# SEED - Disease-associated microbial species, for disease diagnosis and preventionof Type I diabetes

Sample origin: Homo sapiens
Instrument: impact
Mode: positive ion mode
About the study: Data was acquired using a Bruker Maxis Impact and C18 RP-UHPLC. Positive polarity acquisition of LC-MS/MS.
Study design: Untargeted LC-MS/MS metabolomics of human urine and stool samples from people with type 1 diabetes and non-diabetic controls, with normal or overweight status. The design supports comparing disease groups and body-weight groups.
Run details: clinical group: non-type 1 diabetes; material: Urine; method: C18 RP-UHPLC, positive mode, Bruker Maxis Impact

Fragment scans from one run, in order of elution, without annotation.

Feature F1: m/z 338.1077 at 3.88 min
m/z 258.965 100; 338.105 43; 163.072 28; 131.085 24; 145.101 22; 269.068 21; 147.117 20; 233.971 19; 308.909 19; 116.986 18; 160.078 18

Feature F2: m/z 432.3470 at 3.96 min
m/z 432.348 100; 430.332 13

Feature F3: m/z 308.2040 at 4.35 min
m/z 182.117 100; 122.096 77; 247.180 16; 164.107 14; 183.121 13; 126.091 9; 123.100 8; 136.112 5; 83.086 5; 108.080 3; 248.184 3; 109.090 3; 105.070 2

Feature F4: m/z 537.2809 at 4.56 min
m/z 301.217 100; 255.211 53; 302.220 23; 256.215 10; 359.220 7; 133.102 7; 283.206 6; 193.121 6; 199.149 5; 147.116 4; 173.131 4; 303.220 4; 179.107 3; 159.030 3

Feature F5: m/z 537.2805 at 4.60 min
m/z 301.216 100; 255.210 50; 302.219 20; 256.214 10; 283.208 8; 193.122 7; 359.220 7; 173.131 5; 133.101 5; 359.181 5; 147.118 4; 535.280 4; 199.149 4; 109.101 4

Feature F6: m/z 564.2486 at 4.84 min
m/z 561.317 100; 385.286 48; 562.323 44; 541.233 26; 349.260 19; 356.297 19; 463.206 15; 367.272 15; 481.213 11; 523.223 11; 339.276 9; 387.249 9; 386.292 9; 350.264 9

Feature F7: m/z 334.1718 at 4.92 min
m/z 149.060 100; 250.939 24; 105.033 22; 232.928 17; 158.927 14; 150.063 10; 204.935 10; 214.916 8; 186.921 6; 222.941 6; 176.939 5; 107.086 5; 237.151 5; 133.102 4

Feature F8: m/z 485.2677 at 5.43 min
m/z 162.112 100; 426.194 16; 163.114 11; 427.201 6; 324.160 5; 103.039 4; 141.018 2; 183.003 2; 307.127 2; 342.884 2

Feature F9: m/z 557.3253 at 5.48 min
m/z 557.327 100; 335.222 36; 85.029 27; 130.086 26; 144.102 13; 336.227 12; 122.026 7; 274.106 6; 233.192 5; 380.283 4; 242.139 4; 350.896 4; 163.046 4; 243.151 4

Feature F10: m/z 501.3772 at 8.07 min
m/z 501.379 100; 322.866 11; 226.951 7; 420.819 6; 438.820 6; 300.886 5

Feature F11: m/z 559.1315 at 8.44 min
m/z 559.129 100; 240.923 8; 220.933 8; 288.921 6; 330.883 5; 300.885 5

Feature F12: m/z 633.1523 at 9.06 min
m/z 633.152 100; 337.106 48; 226.952 37; 158.964 27; 338.106 11; 90.976 7; 390.860 6; 362.927 6; 322.864 5; 458.839 5

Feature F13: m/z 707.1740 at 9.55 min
m/z 707.170 100; 226.952 19; 390.854 10; 158.964 8; 480.832 8; 458.847 6; 430.853 5; 90.977 5

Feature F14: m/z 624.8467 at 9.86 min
m/z 622.030 100; 226.951 19; 623.035 15; 216.922 11; 540.007 11; 158.962 8; 218.921 6; 621.422 6; 90.977 5; 621.938 5; 477.984 3; 352.894 3; 308.906 3; 558.012 3

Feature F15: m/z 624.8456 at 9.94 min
m/z 622.027 100; 226.950 35; 623.029 22; 216.921 16; 540.003 15; 158.964 14; 621.417 8; 393.969 6; 90.977 6; 622.428 4; 218.918 4; 477.982 3; 541.005 3; 455.987 3

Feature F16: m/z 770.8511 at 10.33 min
m/z 226.951 100; 362.923 29; 158.965 19; 430.914 14; 90.978 7; 294.939 6; 265.963 4; 227.954 4; 498.900 3

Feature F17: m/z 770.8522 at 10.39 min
m/z 226.950 100; 362.924 22; 158.964 17; 430.912 14; 294.942 7; 227.957 4; 265.960 3; 363.931 3

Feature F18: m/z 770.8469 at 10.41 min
m/z 226.951 100; 362.926 34; 158.964 22; 430.914 17; 294.940 9; 226.917 6; 227.954 6; 90.976 5; 265.965 4

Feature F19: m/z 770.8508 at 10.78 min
m/z 226.952 100; 362.926 22; 158.964 21; 430.912 14; 294.938 10; 90.978 4; 265.963 4; 227.955 2

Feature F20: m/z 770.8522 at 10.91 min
m/z 226.951 100; 362.928 18; 158.964 17; 430.912 16; 294.938 8; 227.954 5; 265.964 4; 90.977 4; 226.895 2; 363.930 2

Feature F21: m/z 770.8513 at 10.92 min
m/z 226.951 100; 158.964 17; 430.913 17; 362.926 17; 294.938 5; 90.977 5; 227.952 4; 265.961 2; 228.953 2

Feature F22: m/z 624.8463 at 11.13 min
m/z 622.029 100; 226.952 78; 216.924 48; 158.965 27; 90.977 18; 218.918 17; 623.033 16; 352.897 15; 265.958 8; 621.422 8; 540.005 7; 622.424 7; 129.987 6; 558.020 5

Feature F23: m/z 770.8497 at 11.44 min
m/z 226.951 100; 362.926 23; 430.915 14; 158.964 13; 294.940 8; 90.977 6; 498.900 3; 265.964 3; 227.954 3; 228.955 3

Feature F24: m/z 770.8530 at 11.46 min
m/z 226.951 100; 362.926 19; 158.964 16; 430.913 13; 294.938 6; 90.977 3; 227.954 2

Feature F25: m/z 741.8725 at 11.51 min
m/z 265.962 100; 226.950 70; 129.988 22; 158.964 19; 362.925 12; 401.947 10; 266.966 9; 739.252 7; 200.952 7; 739.011 6; 197.977 5; 430.913 5; 90.978 5; 333.952 4

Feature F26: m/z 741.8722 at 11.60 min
m/z 265.964 100; 226.951 81; 158.965 22; 129.987 20; 197.977 18; 401.934 18; 362.931 11; 227.957 11; 739.512 8; 266.967 8; 336.928 8; 430.916 7; 507.420 7; 739.016 5

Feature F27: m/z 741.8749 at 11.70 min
m/z 265.963 100; 226.951 83; 401.939 24; 158.962 17; 197.975 14; 129.986 10; 362.926 10; 469.922 9; 738.773 7; 200.953 7; 430.915 7; 90.977 6; 227.953 6; 738.513 5

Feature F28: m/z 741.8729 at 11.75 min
m/z 265.962 100; 226.952 82; 158.964 25; 129.988 18; 401.936 11; 266.966 10; 362.924 10; 197.974 10; 200.952 9; 90.977 8; 430.910 7; 333.953 7; 738.758 5; 469.936 4

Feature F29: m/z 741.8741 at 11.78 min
m/z 265.963 100; 226.953 95; 129.988 29; 158.962 19; 401.937 14; 90.978 11; 362.922 10; 469.922 10; 739.014 9; 200.951 9; 197.976 9; 266.963 8; 738.743 7; 294.941 5

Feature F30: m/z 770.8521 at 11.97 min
m/z 226.951 100; 362.927 25; 430.913 15; 158.963 13; 294.939 9; 90.977 5; 227.955 4; 498.898 3; 363.926 3

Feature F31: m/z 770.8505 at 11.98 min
m/z 226.951 100; 362.928 26; 158.964 16; 430.915 13; 294.939 9; 90.977 8; 227.954 4; 498.900 3; 265.958 2

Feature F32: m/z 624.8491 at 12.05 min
m/z 226.952 100; 622.031 92; 216.923 63; 158.964 47; 621.422 17; 623.033 17; 218.921 13; 90.978 13; 352.895 11; 540.016 10; 622.425 10; 477.988 8; 362.928 7; 420.890 6

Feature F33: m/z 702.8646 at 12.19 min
m/z 226.952 100; 158.965 23; 362.926 16; 430.915 7; 90.977 6; 294.940 5; 227.957 3

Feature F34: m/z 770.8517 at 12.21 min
m/z 226.951 100; 362.927 23; 158.965 17; 430.915 14; 294.939 8; 90.977 7; 288.923 7; 227.954 5

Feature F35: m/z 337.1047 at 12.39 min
m/z 250.939 100; 232.928 65; 337.103 50; 214.918 46; 158.928 34; 204.933 27; 176.939 26; 222.943 25; 194.948 22; 186.921 21; 84.961 20; 294.919 18; 258.962 15; 268.952 12
